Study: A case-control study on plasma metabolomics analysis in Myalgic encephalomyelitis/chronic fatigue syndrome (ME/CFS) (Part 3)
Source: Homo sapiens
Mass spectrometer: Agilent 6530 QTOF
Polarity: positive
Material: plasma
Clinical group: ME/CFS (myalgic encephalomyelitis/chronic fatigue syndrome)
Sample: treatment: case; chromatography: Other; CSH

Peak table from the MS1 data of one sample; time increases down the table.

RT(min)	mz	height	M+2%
10.24	200.078	2.4e3	-
10.24	919.849	3.4e3	-
10.24	902.812	3.3e3	-
10.24	230.137	3.2e3	-
10.24	136.066	3.0e3	-
10.25	835.756	7.2e3	-
10.25	300.144	4.3e3	-
10.25	520.886	2.2e3	-
10.25	906.835	2.2e3	-
10.26	254.242	2.9e3	-
10.27	242.223	4.3e3	-
10.28	338.092	4.3e3	-
10.28	946.866	2.9e3	-
10.28	199.174	2.9e3	-
10.28	209.236	2.5e3	-
10.28	454.233	2.2e3	-
10.29	932.851	4.5e3	-
10.29	1350.367	4.4e3	-
10.29	663.460	2.7e3	-
10.29	254.239	2.7e3	-
10.30	1352.367	5.7e3	65
10.30	866.776	3.0e3	-
10.30	165.113	2.7e3	-
10.30	533.905	2.4e3	-
10.31	138.906	4.3e3	-
10.31	440.217	3.9e3	-
10.31	865.725	3.7e3	-
10.31	228.108	3.5e3	-
10.31	196.865	2.2e3	-
10.32	725.698	6.2e3	-
10.32	435.322	4.5e3	-
10.32	242.226	4.1e3	-
10.32	242.122	2.8e3	-
10.32	684.658	2.6e3	-
10.32	198.861	2.6e3	-
10.32	1034.902	2.2e3	-
10.33	682.648	5.6e3	-
10.33	716.635	4.8e3	-
10.33	698.682	2.9e3	-
10.33	697.663	2.5e3	-
10.33	892.797	2.4e3	-
10.33	200.072	2.2e3	-
10.34	954.844	5.8e3	-
10.34	1268.123	5.3e3	49
10.34	940.830	4.8e3	-
10.34	645.556	4.5e3	-
10.34	980.861	3.8e3	-
10.34	302.144	3.8e3	-
10.34	1021.896	2.4e3	-
10.34	1242.106	2.4e3	-
10.34	523.879	2.2e3	-
10.35	984.883	5.4e3	-
10.35	966.841	3.5e3	-
10.35	891.752	2.4e3	-
10.36	151.094	2.7e3	-
10.36	126.107	2.3e3	-
10.36	494.410	2.2e3	-
10.37	1294.138	8.7e3	60
10.37	480.395	8.1e3	-
10.37	413.265	7.9e3	-
10.37	381.281	4.2e3	-
10.37	955.829	3.4e3	-
10.37	252.226	3.1e3	-
10.37	997.888	2.8e3	-
10.37	167.154	2.6e3	-
10.37	146.070	2.5e3	-
10.38	1021.911	3.6e3	-
10.38	924.015	3.0e3	-
10.38	465.375	2.6e3	-
10.38	323.200	2.5e3	-
10.38	963.364	2.2e3	-
10.39	752.715	6.7e3	-
10.39	738.702	5.9e3	-
10.39	846.452	2.5e3	-
10.39	936.803	2.2e3	-
10.39	299.270	2.2e3	-
10.40	150.027	6.0e3	-
10.40	1324.168	5.8e3	-
10.40	847.449	5.1e3	-
10.41	1020.934	5.7e3	-
10.41	167.151	2.4e3	-
10.42	259.241	2.7e3	-
10.43	709.668	8.6e3	-
10.43	866.814	6.9e3	29
10.43	848.450	3.7e3	-
10.43	864.794	2.2e3	-
10.43	1378.114	2.2e3	-
10.43	827.708	9.1e3	23
10.43	663.454	8.1e3	-
10.43	393.291	7.7e3	-
10.43	845.452	5.9e3	-
10.43	664.458	5.8e3	-
10.43	188.055	4.7e3	-
10.43	161.130	3.9e3	-
10.44	303.307	5.1e3	-
10.44	243.209	4.8e3	-
10.44	313.286	3.0e3	-
10.44	911.679	2.5e3	-
10.45	195.123	4.6e3	-
10.45	386.375	3.6e3	-
